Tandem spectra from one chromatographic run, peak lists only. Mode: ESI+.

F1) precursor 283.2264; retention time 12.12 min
strong (>30%): 141.9700
medium (5-30%): 54.9681
weak (<5%): 119.0701

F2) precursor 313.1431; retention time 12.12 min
strong (>30%): 54.8910 56.9680 81.0870 91.0651 91.9781 97.0810 102.0780 121.0470 139.0760 149.1070 187.0701 203.0701 226.0520 227.0820

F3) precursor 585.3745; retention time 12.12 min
strong (>30%): 585.3671
medium (5-30%): 102.0640 123.1491 171.1481 184.0780 202.0621 216.1800 284.1260 385.1320 437.3930 453.2211 485.3080 539.3320 567.2860

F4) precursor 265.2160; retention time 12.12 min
strong (>30%): 56.9950 83.1121 96.9790 117.0561 119.0220 123.0360 133.0511 149.1560 161.1351 162.8990 165.0280 191.0361 205.0880 249.9470

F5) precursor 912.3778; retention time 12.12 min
strong (>30%): 437.0861
medium (5-30%): 271.2261 357.1151 357.8450 423.1820 452.0840 452.5240 454.4060 498.1230 652.3360 689.0290 710.0861 730.3491 823.6250

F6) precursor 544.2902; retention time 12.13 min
strong (>30%): 119.0571 130.1230
medium (5-30%): 89.0350 102.0650 113.0031 133.0281 135.0671 421.8461 438.1630 526.4401
weak (<5%): 245.1690 416.1200 473.2560 484.3370

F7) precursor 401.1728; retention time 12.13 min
strong (>30%): 105.0130 119.0610 345.1050
medium (5-30%): 56.9520 99.0100 123.0360 133.0570 135.0820 136.9601 174.9920 202.0261 288.8900 327.1551 345.7300

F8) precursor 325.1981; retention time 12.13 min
strong (>30%): 57.0331 58.9301 88.0181 121.0440 164.9480
medium (5-30%): 80.9310 94.9271 109.0361 117.0291 157.0361 183.0510 194.0361 266.1260 298.1721

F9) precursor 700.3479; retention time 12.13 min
strong (>30%): 224.9801 227.0780 239.1340 268.2640 286.2701
medium (5-30%): 149.0550 167.0841 221.0150 223.1951 240.0860 295.0440 298.8951 300.8551 371.0930

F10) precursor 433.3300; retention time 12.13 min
strong (>30%): 119.1131 120.1050 135.1340
medium (5-30%): 69.0350 121.1111 136.1160 137.1010
weak (<5%): 111.0770 128.9910 133.0800 147.0341 282.1721 283.1690 417.2831

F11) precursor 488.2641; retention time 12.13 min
strong (>30%): 74.0900 119.0910
medium (5-30%): 75.0860 120.1320 135.0571 136.0190 415.1870
weak (<5%): 128.9800 133.0180 147.0010 281.0521 416.2000

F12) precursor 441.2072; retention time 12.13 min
strong (>30%): 119.0551
medium (5-30%): 98.9840
weak (<5%): 120.0500 132.9951 352.1420

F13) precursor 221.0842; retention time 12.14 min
strong (>30%): 148.9751
medium (5-30%): 73.0051 75.0230 91.0790 92.9860 177.0990 208.1200 208.9980
weak (<5%): 57.0191 69.0440 106.9960 109.0270 121.0570 205.1060

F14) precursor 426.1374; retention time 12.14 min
strong (>30%): 229.0140 270.9610
medium (5-30%): 84.0150 98.9790 101.0240 123.0161 202.1700 250.1161 267.2141 284.8580 289.0360 349.0170 355.2210 408.0410

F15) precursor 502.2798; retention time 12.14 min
strong (>30%): 88.0711 90.0530 118.9810
medium (5-30%): 72.0121 74.0141 89.1020 120.0950 121.0710 135.0220
weak (<5%): 108.0761 239.1241 290.2501 299.0020 415.9521

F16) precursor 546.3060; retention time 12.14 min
strong (>30%): 119.0861 132.0950
medium (5-30%): 88.0421 90.1171 114.0270 135.0710 202.0961 216.1460 415.1731 528.1400
weak (<5%): 129.0770 133.1610 485.2081 486.2740

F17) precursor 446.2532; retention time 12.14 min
strong (>30%): 133.0571 297.1100
medium (5-30%): 119.0930 135.0470 151.0870 279.1031
weak (<5%): 69.0390 80.9701 111.0150 120.0500 129.0860 134.0611 147.0300 148.9690

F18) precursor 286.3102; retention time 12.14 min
strong (>30%): 201.0860
medium (5-30%): 112.0810 135.0130 268.3000
weak (<5%): 56.9420 68.9790 84.0660 84.9991 86.0690 143.0621 151.1170 171.0980 173.0631

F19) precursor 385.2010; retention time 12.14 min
strong (>30%): 119.1311 120.0780 222.0090 225.0630 226.0211 240.0570
medium (5-30%): 73.0501 91.0711 149.0251 167.0431 221.0621 239.1650 299.0110 300.0901

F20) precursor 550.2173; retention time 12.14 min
strong (>30%): 221.0851 222.1020 223.0501 225.0030 226.1231 227.1151 239.0630 240.0090 240.9950 298.1670 300.0861 300.9540 371.9930 535.2330

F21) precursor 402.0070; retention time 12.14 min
strong (>30%): 99.0930 221.1270 225.0401 239.0121 295.1180
medium (5-30%): 72.9970 91.0500 119.0841 135.0180 149.0020 167.0650 226.9881 298.9940 313.0830

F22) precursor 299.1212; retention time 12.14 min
strong (>30%): 133.0450 135.0780 281.0820
medium (5-30%): 56.9810 68.9821 81.0281 83.0810 95.0040 110.9750 123.0680 164.9250 229.0291 282.7270 283.1630

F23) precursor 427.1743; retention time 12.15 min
strong (>30%): 203.0871
medium (5-30%): 57.0531 121.0581 133.0920 139.1181 185.1230
weak (<5%): 69.0091 81.0761 97.1300 149.0240 157.1520 167.0491

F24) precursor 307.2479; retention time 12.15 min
strong (>30%): 58.9841 121.0930
medium (5-30%): 56.9330 81.1071 83.0890 95.0181 108.9881 123.0550 135.0590 148.9931 191.1031 212.8770 213.2310 271.1441

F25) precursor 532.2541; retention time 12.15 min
strong (>30%): 118.1220 119.1411 120.0520 221.1500 225.0690 239.1040
medium (5-30%): 72.9170 123.0200 148.9910 167.0081 227.1771 281.1510 295.0470 298.9100

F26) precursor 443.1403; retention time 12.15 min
strong (>30%): 203.0760 359.0870
medium (5-30%): 72.9850 91.0330 133.0620 149.0851 167.0331 185.0580 204.0760 223.0840 225.0211 241.1020 324.8990 340.9910

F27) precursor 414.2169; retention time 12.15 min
strong (>30%): 119.0440 133.0231 321.2250 339.3130 414.2161
medium (5-30%): 76.0371 120.1111 121.0530 123.1330 134.0150 135.1191 161.1430 201.1521 215.1490

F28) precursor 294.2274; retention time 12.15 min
strong (>30%): 161.0210 171.0990 221.1270
medium (5-30%): 56.9571 101.0650 123.0421 165.0470 175.0170 178.9690 203.1190 234.1610
weak (<5%): 156.9220 276.0811 277.2290

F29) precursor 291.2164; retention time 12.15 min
strong (>30%): 121.0021 196.9841
medium (5-30%): 55.0020 57.0260 81.0540 105.1310 109.1100 123.0281 148.9290 165.0150 174.9820 215.1380 243.2650 273.2231

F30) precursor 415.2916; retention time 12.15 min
strong (>30%): 118.8700 135.0730
weak (<5%): 129.1310 147.0611

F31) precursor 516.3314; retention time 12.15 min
strong (>30%): 102.1071
medium (5-30%): 103.1050 119.0881 120.0660
weak (<5%): 86.1171 123.1310 135.0741 202.0350 216.0800 224.9950 239.1951 416.1111 450.3990

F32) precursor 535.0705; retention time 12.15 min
strong (>30%): 61.9351
medium (5-30%): 149.1000 221.1140 223.0120 224.9701 238.8920 240.1430 241.0081 417.1110 439.8290 489.1880 500.0800 518.0140 518.3620

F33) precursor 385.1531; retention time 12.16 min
strong (>30%): 119.1021 225.1440 227.0410 239.1581 241.1450
medium (5-30%): 73.0820 90.9430 148.9711 166.9900 221.0600 223.0480 226.2270 299.0990 300.9880

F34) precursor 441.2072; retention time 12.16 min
strong (>30%): 119.0441
medium (5-30%): 99.0170 102.0851 123.1040 202.0900 216.0890 335.0990 353.1120
weak (<5%): 56.9341 100.0181 133.0311 143.0640 203.0680 285.2450

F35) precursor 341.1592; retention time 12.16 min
strong (>30%): 72.9710 91.0591 99.0240 324.9620
medium (5-30%): 54.9050 56.9330 107.0351 132.9870 177.0250 323.0620
weak (<5%): 84.9861 123.0640 160.9740 295.1910

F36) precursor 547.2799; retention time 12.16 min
strong (>30%): 133.0591 134.0421
medium (5-30%): 119.0611
weak (<5%): 84.9990 93.1140 120.0331 123.1530 134.9770 201.9860 341.1560 437.0820 444.0161 525.4190 530.0430

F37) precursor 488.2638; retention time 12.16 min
strong (>30%): 74.0651 119.0741 120.0751
medium (5-30%): 75.0520 75.9861 98.9940 133.0710 135.1051 136.1340
weak (<5%): 58.0311 121.0990 129.0600 281.0040 395.2290

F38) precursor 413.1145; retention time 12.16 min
strong (>30%): 119.0840 133.0410
medium (5-30%): 68.9870 111.1080 129.0530 135.0420 145.0850 395.3711
weak (<5%): 83.1010 115.1121 150.9891 184.9640 279.1341 313.2821

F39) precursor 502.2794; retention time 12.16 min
strong (>30%): 88.0321 89.0220 90.1211 119.0510
medium (5-30%): 72.0720 120.1220 121.0950 135.0461
weak (<5%): 74.0040 123.1160 299.0630 300.1660 415.0060 416.0530

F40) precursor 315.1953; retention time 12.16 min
strong (>30%): 54.9501 56.9920 71.0401 81.0600 91.0360 92.0180 121.1031 139.0661 149.0150 185.0450 187.0860 203.2020 226.1290 227.0720

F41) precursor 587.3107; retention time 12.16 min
strong (>30%): 172.9820 174.0490 399.2310
medium (5-30%): 89.0071 97.0941 100.0970 109.0840 123.0721 177.1391 227.1340 381.3420 383.1201 553.3281 570.2370

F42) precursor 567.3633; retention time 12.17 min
strong (>30%): 83.9421 119.0710 123.1400 202.0920 284.1981 384.7401 485.2870 526.3931 549.2970
medium (5-30%): 166.1671 367.1301 432.7890 468.3951 486.0041

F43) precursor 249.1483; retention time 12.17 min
strong (>30%): 56.9840 161.0410 193.1290 249.1490
medium (5-30%): 59.0570 80.9871 95.0670 106.9930 109.1310 118.1490 133.0870 135.1581 207.0990 231.2131

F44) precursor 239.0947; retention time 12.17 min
strong (>30%): 73.0411 91.0680 111.1450 123.9990 130.1460 222.0611
medium (5-30%): 56.9810 80.9890 99.0570 123.1450 128.1650 158.0450 165.0120 212.1620

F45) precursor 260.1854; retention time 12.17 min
strong (>30%): 54.9830 111.9830 112.9881
medium (5-30%): 56.9460 82.9880 84.0850 85.0301 99.0070 121.0140 129.9321 174.9141 200.1600 216.0820 231.2430

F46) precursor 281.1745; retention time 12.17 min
strong (>30%): 69.0431 107.1100 135.0721
medium (5-30%): 54.9650 56.9411 61.0230 80.9721 83.0400 85.0611 91.0760 110.9810 119.1240 129.0470
weak (<5%): 99.0331

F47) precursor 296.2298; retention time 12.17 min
strong (>30%): 133.1050 134.0410 224.9950 225.9750
medium (5-30%): 57.0610 72.9441 73.9940 87.0620 90.9990 92.0471 97.0010 226.8441 227.9830 278.1620

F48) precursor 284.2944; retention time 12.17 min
strong (>30%): 56.9401 66.9591 80.9471 84.0390 85.0420 88.1240 95.1021 99.0850 112.9311 142.0771 143.1260 144.0670 240.1931 269.0320

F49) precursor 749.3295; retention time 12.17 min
strong (>30%): 437.1600
medium (5-30%): 80.9030 166.1711 204.8460 334.8961 335.3501 437.7910 438.2890 528.6950 667.3700 676.7960 708.5960
weak (<5%): 417.0000 432.8890

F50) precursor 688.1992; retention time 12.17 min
strong (>30%): 83.1071 360.9160 362.9931 430.9040
medium (5-30%): 124.9781 224.9230 299.1900 301.0110 343.1230 360.0570 431.3520 435.8430 608.5600 670.4360

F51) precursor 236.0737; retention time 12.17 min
strong (>30%): 57.0060 94.9910 140.9870 179.9630 219.0311
medium (5-30%): 56.0550 57.9550 76.9790 104.1020 105.0520 179.0341 221.1521
weak (<5%): 58.9511 193.9530

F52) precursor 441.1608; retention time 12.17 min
strong (>30%): 119.0490
medium (5-30%): 99.0640
weak (<5%): 133.0110 135.0760 352.0921

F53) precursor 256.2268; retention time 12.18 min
strong (>30%): 54.9891 57.0090 66.9451 68.9921 83.0840 88.0210 89.0240 97.0440 111.1371 123.1400 137.0991 196.1260 200.1040 238.1091

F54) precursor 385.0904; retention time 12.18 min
strong (>30%): 119.1021 225.0251
medium (5-30%): 72.9771 91.0270 99.0100 149.0311 167.0170 221.0170 227.0130 239.0830 295.1060 299.0331
weak (<5%): 102.1261 202.1630

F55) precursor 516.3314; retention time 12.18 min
strong (>30%): 102.0881 104.0530 119.1210
medium (5-30%): 61.9831 85.0721 86.0330 88.0980 120.0890 121.0820 135.1161 221.1471 239.0410 472.1470 483.2060

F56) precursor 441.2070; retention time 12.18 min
strong (>30%): 119.0810 239.0500
medium (5-30%): 120.0621 133.0480 148.9930 166.9460 221.0730 298.9350 299.2691 355.2680
weak (<5%): 73.0331 91.0050 121.1270 284.8780

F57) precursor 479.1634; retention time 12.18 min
strong (>30%): 81.0591 102.1100 123.0310 202.0560 227.1220 240.0780 241.9940 284.7700 301.9930 372.0360
medium (5-30%): 166.9440 184.0771 241.0520 284.0440

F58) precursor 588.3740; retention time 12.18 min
strong (>30%): 173.0341 174.1260 227.1630 399.3280 553.3140 588.3740
medium (5-30%): 67.0261 109.0541 119.0750 133.1080 189.1320 381.1130 383.0040 383.4300

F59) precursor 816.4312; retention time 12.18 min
strong (>30%): 119.1520
medium (5-30%): 135.0400 182.1360 281.3530 351.6871 385.1821 402.0910 438.1171 454.2550 474.2700 503.3581 535.1481 636.8420 637.7310

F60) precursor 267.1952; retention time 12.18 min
strong (>30%): 98.9820
medium (5-30%): 54.9250 56.9531 68.9891 81.0930 83.0291 95.0751 97.0601 109.0990 123.1220
weak (<5%): 85.0500 136.9841 149.0961 213.0710

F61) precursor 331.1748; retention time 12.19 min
strong (>30%): 99.0611 108.0530
medium (5-30%): 56.9380 83.1060 84.9991 91.0360 121.0821 149.0440 174.9031 176.9660 229.0880 238.0220 271.0081 313.3380

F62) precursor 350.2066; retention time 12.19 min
strong (>30%): 133.0690 143.0571 171.1330 202.1080
medium (5-30%): 70.9820 81.0360 99.0470 134.9891 147.1530 149.1751 184.0740 209.0950 228.9240 250.1451

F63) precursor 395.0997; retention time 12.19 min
strong (>30%): 165.0081 231.0030
medium (5-30%): 57.0020 121.1321 125.0161 132.9641 188.9600 201.9720 224.8500 225.1930 335.0380 359.3121 366.9080 377.3460

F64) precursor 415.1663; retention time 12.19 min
strong (>30%): 119.0690 120.0680
medium (5-30%): 135.0820
weak (<5%): 133.0780 134.0450 136.0430

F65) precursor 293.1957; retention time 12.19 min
strong (>30%): 57.0370 57.9050 85.0780 85.9990 89.0630 121.0030 122.0051 123.1381 197.1271 198.0140 202.0381 232.1350 234.1460 274.1590

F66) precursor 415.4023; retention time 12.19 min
strong (>30%): 118.8830 135.0891
weak (<5%): 129.1340

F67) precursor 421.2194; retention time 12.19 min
strong (>30%): 421.2210
medium (5-30%): 71.0011 171.0960 172.1230 287.0681
weak (<5%): 56.9070 95.0900 122.9250 149.1571 152.8680 257.2150 375.1130 392.9431 403.2840

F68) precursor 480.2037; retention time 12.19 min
strong (>30%): 462.1490
medium (5-30%): 123.0951 222.9961 226.9340 228.1470 240.1540 241.0610 284.8441 297.2030 298.9990 373.1451 420.4040 421.0781 462.6911

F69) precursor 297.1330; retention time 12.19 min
strong (>30%): 133.0880 134.0771
medium (5-30%): 57.0270 69.0431 226.0341 226.9520 227.9720
weak (<5%): 54.9270 83.0510 91.0540 107.0881 108.0091 124.1310 151.8621

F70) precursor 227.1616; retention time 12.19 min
strong (>30%): 54.9240 83.1030
medium (5-30%): 72.9510 169.0630 209.1250
weak (<5%): 56.9840 69.0501 81.0680 106.9510 109.1250 121.0800 123.0871 171.0130 199.1460

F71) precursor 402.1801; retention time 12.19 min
strong (>30%): 99.0670 221.0621 222.0811 225.0530 226.0090 239.1300 240.0450 296.0821
medium (5-30%): 100.0661 119.0880 149.0990 227.0320 300.0380 314.0170

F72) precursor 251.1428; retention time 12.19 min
strong (>30%): 58.9941 148.9780
medium (5-30%): 56.9160 95.0220 98.9540 119.9580 133.1530 134.9790 153.1270 190.9880 208.0370 209.2050 232.9040 233.2760

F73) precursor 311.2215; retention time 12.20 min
strong (>30%): 221.0500 239.0370
medium (5-30%): 56.9270 73.0000 83.0480 90.9820 161.0800 225.0310 293.1830
weak (<5%): 68.9780 71.0011 85.0460 113.0551 226.8710

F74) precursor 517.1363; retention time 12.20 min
strong (>30%): 119.0790 120.1200
medium (5-30%): 100.0650 123.1050 135.0810 202.0831 216.1310 221.0930 225.0800 239.1151 416.2671 469.1760 471.1350 499.1950

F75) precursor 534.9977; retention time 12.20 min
strong (>30%): 61.9641 239.1300 241.0231
medium (5-30%): 101.9620 119.1420 123.0071 148.9101 169.0370 225.2100 227.0250 240.0341 298.8900 439.0580 517.0831

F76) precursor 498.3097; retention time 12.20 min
strong (>30%): 423.2050 452.2650 498.3110
medium (5-30%): 58.9631 83.1201 83.9721 123.0591 202.0910 283.2260 284.7130 385.2480 427.4281 438.1570 451.1720

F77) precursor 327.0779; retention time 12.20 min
strong (>30%): 221.1051 225.1210 239.1151
medium (5-30%): 57.0290 72.9690 80.9870 91.0111 95.0880 98.9660 152.9901 154.1280 202.0820 226.9571 234.1550

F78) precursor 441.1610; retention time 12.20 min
strong (>30%): 119.0770 120.0861
medium (5-30%): 98.9881 102.1140 123.1100 216.1090 335.1470 392.2090
weak (<5%): 89.0200 100.0501 133.0570 183.9411 202.0810 353.1251

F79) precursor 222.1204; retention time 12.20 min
strong (>30%): 72.9811 74.0580 90.9950 92.0051
medium (5-30%): 56.9950 75.0700 87.1081 94.9990 96.0820 136.9590 138.1041 162.1460 180.0461 204.0220

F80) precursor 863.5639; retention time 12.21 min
strong (>30%): 437.1950
medium (5-30%): 354.0891 436.8320 437.8830 438.2390 439.1400 451.3030 523.2120 606.2600 623.0750 809.7811 835.4230
weak (<5%): 516.1250 542.4670

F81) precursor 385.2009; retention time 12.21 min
strong (>30%): 119.0680 223.1151 225.0141 227.0220 241.0070 299.1350 301.0520 331.1801
medium (5-30%): 73.0160 120.0751 148.9660 226.0250 239.0070 297.1050

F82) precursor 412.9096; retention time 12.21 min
strong (>30%): 118.9370 135.0940
medium (5-30%): 133.1181
weak (<5%): 129.1300

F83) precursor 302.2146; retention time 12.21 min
strong (>30%): 99.0390 102.1350
medium (5-30%): 54.9420 57.0000 67.0220 81.0800 84.9890 95.0840 113.0180 123.0990 137.1160 141.0110 202.0710 213.1080

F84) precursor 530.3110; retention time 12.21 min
strong (>30%): 116.0770
medium (5-30%): 70.0330 114.0590 115.0700 119.0450
weak (<5%): 80.9780 88.1060 89.0240 98.0810 120.0070 133.0570 135.0960 369.2820 383.0911

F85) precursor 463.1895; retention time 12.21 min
strong (>30%): 359.9641 463.1860
medium (5-30%): 329.1970 358.9160 430.1380
weak (<5%): 72.9480 90.9730 133.0411 149.0190 167.0350 223.0780 341.7900 342.1070 359.3090

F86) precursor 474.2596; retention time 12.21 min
strong (>30%): 59.9431 119.0421
medium (5-30%): 133.0020 135.0610 415.2630
weak (<5%): 59.0000 107.0700 111.0021 129.0731 188.9790 260.2900 281.1150

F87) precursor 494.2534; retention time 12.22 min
strong (>30%): 79.9960 119.0350 494.2510
medium (5-30%): 102.0710 120.1251 123.0810 135.0930 202.1430
weak (<5%): 132.9980 223.0761 251.1350 267.1601 476.1241 477.1861

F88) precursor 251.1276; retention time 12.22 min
strong (>30%): 59.0161 149.0070 251.1310
medium (5-30%): 56.9601 95.0100 98.9660 120.0560 152.9890 177.0080 191.1450 195.1830 208.0600 209.0390 233.0890

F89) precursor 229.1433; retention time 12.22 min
strong (>30%): 100.0930
medium (5-30%): 54.9491 69.0670 94.9930 105.0220 108.0340 114.1080 115.1480 150.9751
weak (<5%): 56.9600 145.0880 173.0360 183.0230 187.1290

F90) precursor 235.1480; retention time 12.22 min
strong (>30%): 56.8931 179.0401
medium (5-30%): 91.0601 95.0310 104.9721 109.1030 119.0961 123.0730 217.0960 220.1060
weak (<5%): 81.0250 133.0690 161.0000 207.2140

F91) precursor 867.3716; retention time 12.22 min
strong (>30%): 437.1690 438.1220 439.2111 453.2350 453.9950 454.3170 455.1250
medium (5-30%): 280.0130 353.1930 560.9330 567.2670 765.4051 791.9451 809.4130

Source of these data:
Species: Homo sapiens
Mass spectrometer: Orbitrap Eclipse
Study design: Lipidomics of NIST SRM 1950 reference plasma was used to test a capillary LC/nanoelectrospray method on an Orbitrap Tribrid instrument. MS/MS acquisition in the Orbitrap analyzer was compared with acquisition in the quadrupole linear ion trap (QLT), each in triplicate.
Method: MS/MS in quadrupole linear ion trap
Material: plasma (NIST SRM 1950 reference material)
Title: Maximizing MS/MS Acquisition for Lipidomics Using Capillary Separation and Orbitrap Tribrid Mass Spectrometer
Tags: lipidomics, nanoLC, tribrid instrument
MassIVE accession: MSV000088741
